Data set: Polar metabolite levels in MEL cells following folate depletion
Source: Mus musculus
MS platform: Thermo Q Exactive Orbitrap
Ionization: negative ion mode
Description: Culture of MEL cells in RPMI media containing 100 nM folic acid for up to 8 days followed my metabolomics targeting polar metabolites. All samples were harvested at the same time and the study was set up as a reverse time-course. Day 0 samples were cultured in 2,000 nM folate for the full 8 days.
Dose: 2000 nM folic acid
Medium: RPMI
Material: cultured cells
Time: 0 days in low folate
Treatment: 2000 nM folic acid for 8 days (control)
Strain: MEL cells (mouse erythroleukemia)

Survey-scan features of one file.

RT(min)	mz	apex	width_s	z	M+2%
19.90	160.882	3.0e4	25	-	-
19.92	118.964	3.3e5	34	-	-
19.92	114.981	2.0e5	32	-	-
19.92	242.896	1.6e5	25	-	-
19.92	98.949	1.2e5	13	-	-
19.92	636.626	1.1e5	20	-	-
19.92	116.926	8.1e4	28	-	-
19.92	116.917	8.0e4	10	-	-
19.92	240.864	5.8e4	19	-	-
19.92	834.542	4.8e4	20	-	-
19.92	198.924	4.8e4	19	-	-
19.92	390.806	4.7e4	20	-	-
19.92	714.601	4.6e4	17	-	-
19.92	214.937	4.5e4	25	-	-
19.92	179.930	4.1e4	22	-	-
19.92	316.850	3.9e4	34	-	-
19.92	236.740	3.1e4	17	-	-
19.92	116.974	3.1e4	22	-	-
19.92	401.786	3.0e4	9	-	-
19.94	140.940	5.5e5	15	-	-
19.94	188.940	4.2e5	6	-	-
19.94	99.009	1.6e5	18	-	-
19.94	174.925	6.7e4	29	-	-
19.94	376.802	6.0e4	23	-	-
19.94	276.896	5.9e4	25	-	-
19.94	188.904	5.9e4	34	-	-
19.94	176.939	5.8e4	38	-	-
19.94	434.796	5.1e4	19	-	-
19.94	137.941	3.0e4	22	-	-
19.94	303.827	2.9e4	19	-	-
19.94	161.005	2.8e4	23	-	-
19.94	182.911	2.5e4	9	-	-
19.97	94.993	5.8e5	19	-	-
19.97	116.965	9.3e4	37	-	-
19.97	652.600	7.7e4	17	-	-
19.97	116.946	3.7e4	12	-	-
19.99	194.950	1.1e5	46	-	-
19.99	116.994	7.6e4	23	-	-
19.99	370.807	4.1e4	21	-	-
20.02	172.918	4.9e5	46	-	-
20.02	97.984	7.8e4	32	-	-
20.02	396.798	7.4e4	26	-	-
20.02	392.776	6.6e4	26	-	-
20.02	174.916	5.5e4	40	-	-
20.02	750.561	5.0e4	17	-	-
20.02	235.122	4.0e4	47	-	-
20.02	266.893	3.3e4	21	-	-
20.02	147.067	3.1e4	36	-	-
20.04	254.864	2.8e5	34	-	-
20.04	116.918	8.2e4	37	-	-
20.04	116.969	3.5e4	23	-	-
20.07	202.919	9.4e4	41	-	-
20.07	117.003	5.8e4	13	-	-
20.09	173.119	2.4e4	10	-	-
20.11	156.940	6.8e4	43	-	-
20.11	324.858	2.4e4	13	-	-
20.14	210.927	8.9e4	52	-	-
20.14	192.916	2.5e4	21	-	-
20.16	150.960	9.0e4	40	-	-
20.21	120.973	4.4e5	67	-	-
20.21	190.036	4.2e4	65	-	-
20.21	125.901	3.7e4	18	-	-
20.31	116.956	6.0e4	14	-	-
20.31	162.941	4.0e4	43	-	-
20.34	586.704	3.1e4	14	-	-
20.42	90.972	4.6e5	33	-	-
20.42	118.958	4.3e5	14	-	-
20.42	128.036	2.2e5	100	-	-
20.42	466.764	2.5e4	20	-	-
20.49	326.853	1.2e5	30	-	-
20.49	448.792	6.3e4	18	-	-
20.52	360.829	3.9e4	30	-	-
20.52	125.901	3.2e4	30	-	-
20.52	442.773	3.0e4	18	-	-
20.54	366.846	5.9e4	24	-	-
20.57	96.978	8.9e4	18	-	-
20.64	90.972	5.1e5	17	-	-
20.64	89.025	4.8e5	86	-	-
20.72	146.966	3.2e5	20	-	-
20.87	122.968	2.3e5	9	-	-
20.87	96.978	9.3e4	6	-	-
